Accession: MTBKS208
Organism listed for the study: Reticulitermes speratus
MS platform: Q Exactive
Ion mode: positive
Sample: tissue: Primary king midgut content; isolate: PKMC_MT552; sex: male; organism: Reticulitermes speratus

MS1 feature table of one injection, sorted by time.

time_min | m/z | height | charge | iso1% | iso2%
46.76 | 907.7167 | 2.7e4 | - | - | -
46.88 | 974.7520 | 6.0e4 | - | - | -
46.88 | 383.3309 | 3.7e4 | - | - | -
46.88 | 265.2161 | 2.4e4 | - | - | -
46.91 | 801.6953 | 9.2e4 | 1 | 54 | -
46.91 | 277.9099 | 2.2e4 | - | - | -
46.91 | 336.2381 | 2.1e4 | - | - | -
46.91 | 392.9938 | 2.0e4 | - | - | -
46.94 | 237.1484 | 2.3e4 | - | - | -
46.98 | 301.1260 | 9.9e4 | - | - | -
46.98 | 924.8029 | 4.1e4 | - | - | -
46.98 | 549.4879 | 2.8e4 | - | - | -
46.98 | 468.3049 | 2.3e4 | - | - | -
46.98 | 278.1015 | 2.2e4 | - | - | -
47.01 | 239.1277 | 2.7e4 | - | - | -
47.01 | 907.2597 | 2.1e4 | - | - | -
47.11 | 696.6870 | 3.9e4 | 1 | 69 | -
47.11 | 764.7854 | 3.4e4 | 1 | 55 | -
47.11 | 387.9524 | 2.3e4 | - | - | -
47.17 | 490.3177 | 2.3e4 | - | - | -
47.17 | 477.2236 | 2.1e4 | - | - | -
47.20 | 815.7108 | 6.3e4 | 1 | 51 | -
47.20 | 926.8176 | 3.0e4 | 1 | 80 | -
47.20 | 395.1422 | 2.1e4 | - | - | -
47.23 | 262.0689 | 2.2e4 | - | - | -
47.23 | 304.2716 | 2.1e4 | - | - | -
47.27 | 401.2621 | 2.7e4 | - | - | -
47.27 | 227.1277 | 2.2e4 | - | - | -
47.30 | 236.1725 | 2.0e4 | - | - | -
47.33 | 359.9936 | 3.2e4 | - | - | -
47.36 | 812.7620 | 7.5e4 | - | - | -
47.39 | 710.7030 | 3.7e4 | - | - | -
47.48 | 893.7566 | 4.2e4 | 1 | 62 | -
47.48 | 304.1880 | 2.1e4 | - | - | -
47.65 | 914.8183 | 2.6e4 | - | - | -
47.71 | 304.2336 | 4.0e4 | - | - | -
47.74 | 304.1889 | 3.0e4 | - | - | -
47.74 | 304.3036 | 2.6e4 | - | - | -
47.74 | 494.2343 | 2.1e4 | - | - | -
47.76 | 369.3514 | 2.2e4 | - | - | -
47.78 | 829.7267 | 9.0e4 | 1 | 51 | -
47.78 | 304.2628 | 4.2e4 | - | - | -
47.82 | 273.2060 | 2.2e4 | - | - | -
47.82 | 696.4384 | 2.1e4 | - | - | -
47.84 | 304.2665 | 7.0e4 | - | - | -
47.84 | 269.2474 | 3.2e4 | - | - | -
47.84 | 724.7186 | 2.7e4 | 1 | 55 | -
47.84 | 438.0770 | 2.5e4 | - | - | -
47.84 | 289.2367 | 2.2e4 | - | - | -
47.87 | 603.5351 | 6.5e4 | - | - | -
47.87 | 746.5633 | 4.1e4 | - | - | -
47.87 | 338.0089 | 3.6e4 | - | - | -
47.87 | 577.5192 | 3.5e4 | - | - | -
47.87 | 306.3000 | 2.6e4 | - | - | -
47.87 | 680.4809 | 2.5e4 | - | - | -
47.87 | 906.2600 | 2.1e4 | - | - | -
47.87 | 229.1798 | 2.1e4 | - | - | -
47.87 | 571.4615 | 2.1e4 | - | - | -
47.87 | 257.2110 | 2.0e4 | - | - | -
47.91 | 383.3308 | 5.3e4 | 1 | 24 | -
47.91 | 930.8488 | 4.7e4 | - | - | -
47.91 | 321.2466 | 4.6e4 | - | - | -
47.91 | 446.1206 | 2.5e4 | - | - | -
47.91 | 368.9850 | 2.4e4 | - | - | -
47.91 | 223.1691 | 2.2e4 | - | - | -
47.97 | 928.8338 | 3.4e4 | - | - | -
48.00 | 843.7420 | 2.5e4 | - | - | -
48.00 | 304.1864 | 2.5e4 | - | - | -
48.00 | 392.9938 | 2.5e4 | - | - | -
48.04 | 885.7313 | 9.2e4 | - | - | -
48.04 | 304.3078 | 2.9e4 | - | - | -
48.06 | 869.7580 | 4.4e4 | 1 | 58 | -
48.08 | 860.7198 | 3.3e4 | - | - | -
48.11 | 895.7740 | 6.9e4 | 1 | 63 | -
48.11 | 886.7354 | 5.9e4 | 1 | 48 | -
48.11 | 255.1590 | 2.6e4 | - | - | -
48.17 | 929.8371 | 2.3e4 | - | - | -
48.20 | 859.7160 | 5.9e4 | - | - | -
48.20 | 262.0688 | 2.2e4 | - | - | -
48.28 | 916.8339 | 5.2e4 | 1 | 57 | -
48.28 | 738.7338 | 3.0e4 | - | - | -
48.32 | 304.2716 | 2.4e4 | - | - | -
48.34 | 436.3425 | 2.2e4 | - | - | -
48.43 | 304.3058 | 3.4e4 | - | - | -
48.52 | 421.1500 | 3.4e4 | - | - | -
48.58 | 304.1932 | 2.7e4 | - | - | -
48.58 | 652.4116 | 2.2e4 | - | - | -
48.61 | 227.1640 | 2.7e4 | - | - | -
48.64 | 873.7305 | 5.6e4 | 1 | 66 | -
48.66 | 883.7735 | 7.5e4 | 1 | 47 | -
48.66 | 857.7571 | 2.3e4 | - | - | -
48.66 | 257.1747 | 2.2e4 | - | - | -
48.69 | 369.3514 | 2.1e4 | - | - | -
48.81 | 930.8499 | 7.0e4 | 1 | 78 | -
48.83 | 913.7620 | 2.4e4 | - | - | -
48.89 | 304.2628 | 4.3e4 | - | - | -
48.92 | 304.2717 | 2.7e4 | - | - | -
48.97 | 304.1943 | 2.3e4 | - | - | -
48.99 | 918.8497 | 4.4e4 | 1 | 67 | -
49.02 | 866.8175 | 5.7e4 | 1 | 70 | -
49.04 | 241.1418 | 2.4e4 | - | - | -
49.07 | 453.2062 | 2.0e4 | - | - | -
49.10 | 287.2049 | 2.1e4 | - | - | -
49.12 | 304.3078 | 3.5e4 | - | - | -
49.12 | 679.3347 | 2.1e4 | - | - | -
49.15 | 907.2603 | 2.2e4 | - | - | -
49.25 | 304.3028 | 2.6e4 | - | - | -
49.33 | 239.1641 | 2.8e4 | - | - | -
49.39 | 880.8337 | 9.3e4 | 1 | 61 | 27
49.39 | 932.8654 | 6.7e4 | 1 | 76 | 33
49.39 | 927.7789 | 6.5e4 | 1 | 67 | -
49.39 | 911.8043 | 2.8e4 | - | - | -
49.39 | 953.7941 | 2.3e4 | - | - | -
49.39 | 901.7620 | 2.1e4 | - | - | -
49.47 | 840.5703 | 3.3e4 | 1 | 71 | 54
49.47 | 279.2318 | 2.3e4 | - | - | -
49.49 | 282.2215 | 1.0e5 | - | - | -
49.60 | 894.8491 | 4.6e4 | 1 | 56 | -
49.73 | 920.8651 | 5.5e4 | 1 | 80 | -
49.76 | 914.5889 | 4.3e4 | 1 | 75 | 51
49.82 | 241.1798 | 2.8e4 | - | - | -
49.82 | 946.8799 | 2.6e4 | 1 | 63 | -
49.85 | 251.1639 | 3.3e4 | - | - | -
49.93 | 304.2247 | 2.2e4 | - | - | -
49.93 | 571.4610 | 2.2e4 | - | - | -
50.06 | 934.8810 | 6.6e4 | 1 | 78 | -
50.10 | 908.8648 | 6.3e4 | 1 | 68 | 31
50.12 | 260.1937 | 4.4e4 | - | - | -
50.14 | 687.8782 | 2.1e4 | - | - | -
50.14 | 272.1857 | 2.0e4 | - | - | -
50.17 | 960.8964 | 4.7e4 | 1 | 53 | -
50.17 | 447.3469 | 2.2e4 | - | - | -
50.19 | 389.1118 | 2.2e4 | - | - | -
50.28 | 922.8807 | 5.8e4 | 1 | 82 | -
50.31 | 343.1730 | 6.8e4 | - | - | -
50.31 | 304.1912 | 2.9e4 | - | - | -
50.40 | 948.8963 | 6.2e4 | 1 | 72 | 21
50.45 | 236.1726 | 2.0e4 | - | - | -
50.47 | 974.9122 | 3.4e4 | 1 | 63 | -
50.49 | 349.2008 | 2.2e4 | - | - | -
50.49 | 908.2592 | 2.1e4 | - | - | -
50.54 | 247.0937 | 4.6e4 | - | - | -
50.58 | 428.3817 | 2.2e4 | - | - | -
50.67 | 371.1011 | 5.8e4 | - | - | -
50.67 | 239.2005 | 2.3e4 | - | - | -
50.69 | 304.2665 | 6.9e4 | - | - | -
50.69 | 223.0965 | 5.9e4 | - | - | -
50.73 | 936.8969 | 6.6e4 | 1 | 71 | -
50.73 | 255.1954 | 2.1e4 | - | - | -
50.73 | 423.2750 | 2.1e4 | - | - | -
50.75 | 962.9124 | 5.8e4 | 1 | 86 | -
50.75 | 988.9272 | 2.6e4 | 1 | 67 | -
50.75 | 389.2688 | 2.2e4 | - | - | -
50.86 | 950.9119 | 5.1e4 | 1 | 57 | 28
50.92 | 976.9283 | 4.3e4 | 1 | 58 | -
50.92 | 389.1117 | 2.0e4 | - | - | -
50.95 | 906.2598 | 2.2e4 | - | - | -
51.03 | 318.2275 | 2.2e4 | - | - | -
51.03 | 249.1484 | 2.1e4 | - | - | -
51.06 | 445.4082 | 2.2e4 | - | - | -
51.06 | 304.1911 | 2.0e4 | - | - | -
51.09 | 398.0221 | 2.1e4 | - | - | -
51.11 | 304.3012 | 2.5e4 | - | - | -
51.14 | 233.1536 | 2.4e4 | - | - | -
51.24 | 422.2901 | 3.1e4 | - | - | -
51.24 | 494.2345 | 2.2e4 | - | - | -
51.27 | 964.9279 | 3.5e4 | 1 | 93 | -
51.30 | 990.9428 | 2.6e4 | 1 | 86 | -
51.34 | 304.2664 | 6.2e4 | - | - | -
51.34 | 251.1852 | 4.2e4 | - | - | -
51.34 | 229.1798 | 2.3e4 | - | - | -
51.40 | 304.1898 | 2.6e4 | - | - | -
51.62 | 287.2049 | 2.2e4 | - | - | -
51.65 | 258.2427 | 2.7e4 | - | - | -
51.65 | 304.3061 | 2.2e4 | - | - | -
51.77 | 304.2984 | 3.0e4 | - | - | -
51.79 | 253.1798 | 6.5e4 | - | - | -
51.79 | 245.1747 | 4.0e4 | - | - | -
51.86 | 658.5103 | 4.5e4 | - | - | -
51.86 | 255.2318 | 3.3e4 | - | - | -
51.93 | 395.0713 | 3.5e4 | - | - | -
51.95 | 304.2717 | 2.5e4 | - | - | -
51.98 | 304.2655 | 5.7e4 | - | - | -
51.98 | 285.2425 | 2.3e4 | - | - | -
52.04 | 297.0825 | 3.1e4 | - | - | -
52.06 | 1040.7291 | 2.5e4 | - | - | -
52.10 | 304.3033 | 2.1e4 | - | - | -
52.19 | 306.2636 | 2.9e4 | - | - | -
52.22 | 820.7391 | 2.1e4 | - | - | -
52.26 | 236.1129 | 2.5e4 | - | - | -
52.26 | 659.5137 | 2.4e4 | - | - | -
52.26 | 386.2224 | 2.1e4 | - | - | -
52.29 | 304.1903 | 2.7e4 | - | - | -
52.29 | 304.2987 | 2.3e4 | - | - | -
52.32 | 350.3265 | 3.0e4 | - | - | -
52.35 | 235.1693 | 9.6e4 | - | - | -
52.39 | 427.8146 | 2.4e4 | - | - | -
52.39 | 300.2020 | 2.1e4 | - | - | -
52.48 | 295.2264 | 2.1e4 | - | - | -
52.51 | 253.2161 | 2.2e4 | - | - | -
